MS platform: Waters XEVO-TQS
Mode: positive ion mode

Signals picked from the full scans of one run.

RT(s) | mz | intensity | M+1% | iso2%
437 | 546.067 | 1.3e8 | - | -
437 | 359.355 | 1.3e8 | - | -
437 | 634.654 | 1.3e8 | - | -
437 | 634.590 | 1.3e8 | - | -
437 | 634.526 | 1.3e8 | - | -
437 | 634.462 | 1.3e8 | - | -
437 | 634.398 | 1.3e8 | - | -
437 | 634.334 | 1.3e8 | - | -
437 | 634.270 | 1.3e8 | - | -
437 | 634.142 | 1.3e8 | - | -
437 | 634.078 | 1.3e8 | - | -
437 | 634.014 | 1.3e8 | - | -
437 | 633.950 | 1.3e8 | - | -
437 | 633.886 | 1.3e8 | - | -
437 | 633.822 | 1.3e8 | - | -
437 | 633.758 | 1.3e8 | - | -
437 | 633.694 | 1.3e8 | - | -
437 | 634.206 | 1.3e8 | - | -
437 | 590.424 | 1.3e8 | - | -
437 | 590.360 | 1.3e8 | - | -
437 | 590.296 | 1.3e8 | - | -
437 | 590.232 | 1.3e8 | - | -
437 | 590.168 | 1.3e8 | - | -
437 | 590.104 | 1.3e8 | - | -
437 | 590.040 | 1.3e8 | - | -
437 | 589.912 | 1.3e8 | - | -
437 | 589.848 | 1.3e8 | - | -
437 | 589.784 | 1.3e8 | - | -
437 | 589.720 | 1.3e8 | - | -
437 | 589.656 | 1.3e8 | - | -
437 | 589.976 | 1.3e8 | - | -
437 | 361.275 | 1.3e8 | - | -
437 | 502.221 | 1.3e8 | - | -
437 | 502.157 | 1.3e8 | - | -
437 | 502.029 | 1.3e8 | - | -
437 | 501.965 | 1.3e8 | - | -
437 | 501.901 | 1.3e8 | - | -
437 | 501.837 | 1.3e8 | - | -
437 | 502.285 | 1.3e8 | - | -
437 | 359.419 | 1.3e8 | - | -
437 | 251.373 | 1.3e8 | - | -
437 | 678.308 | 1.3e8 | - | -
437 | 678.244 | 1.3e8 | - | -
437 | 678.052 | 1.3e8 | - | -
437 | 677.924 | 1.3e8 | - | -
437 | 677.860 | 1.3e8 | - | -
437 | 677.988 | 1.3e8 | - | -
437 | 252.141 | 1.3e8 | - | -
437 | 678.116 | 1.3e8 | - | -
437 | 502.349 | 1.3e8 | - | -
437 | 251.437 | 1.3e8 | - | -
437 | 678.180 | 1.3e8 | - | -
437 | 501.773 | 1.3e8 | - | -
437 | 677.796 | 1.3e8 | - | -
437 | 569.814 | 1.3e8 | - | -
437 | 678.372 | 1.3e8 | - | -
437 | 253.869 | 1.3e8 | - | -
437 | 501.645 | 1.3e8 | - | -
437 | 677.732 | 1.3e8 | - | -
437 | 569.878 | 1.3e8 | - | -
437 | 569.942 | 1.3e8 | - | -
437 | 253.741 | 1.3e8 | - | -
437 | 253.677 | 1.3e8 | - | -
437 | 253.805 | 1.3e8 | - | -
437 | 502.413 | 1.3e8 | - | -
437 | 252.205 | 1.2e8 | - | -
437 | 253.933 | 1.2e8 | - | -
437 | 570.006 | 1.2e8 | - | -
437 | 253.549 | 1.2e8 | - | -
437 | 253.485 | 1.1e8 | - | -
437 | 253.997 | 1.1e8 | - | -
437 | 253.613 | 1.1e8 | - | -
437 | 570.134 | 1.1e8 | - | -
437 | 458.055 | 1.1e8 | - | -
437 | 457.991 | 1.1e8 | - | -
437 | 457.927 | 1.1e8 | - | -
437 | 254.061 | 1.1e8 | - | -
437 | 458.183 | 1.1e8 | - | -
437 | 251.309 | 1.1e8 | - | -
437 | 458.119 | 1.0e8 | - | -
437 | 253.421 | 1.0e8 | - | -
437 | 458.247 | 1.0e8 | - | -
437 | 457.863 | 1.0e8 | - | -
437 | 254.125 | 9.2e7 | - | -
439 | 502.093 | 1.3e8 | - | -
439 | 570.198 | 9.1e7 | - | -
441 | 146.463 | 1.3e8 | - | -
441 | 145.247 | 1.3e8 | - | -
441 | 146.911 | 1.3e8 | - | -
441 | 146.975 | 1.3e8 | - | -
441 | 147.039 | 1.3e8 | - | -
441 | 147.103 | 1.3e8 | - | -
441 | 147.167 | 1.3e8 | - | -
441 | 146.527 | 1.3e8 | - | -
441 | 146.591 | 1.3e8 | - | -
441 | 146.655 | 1.3e8 | - | -
441 | 146.719 | 1.3e8 | - | -
441 | 146.783 | 1.3e8 | - | -
441 | 146.847 | 1.3e8 | - | -
444 | 144.351 | 1.3e8 | - | -
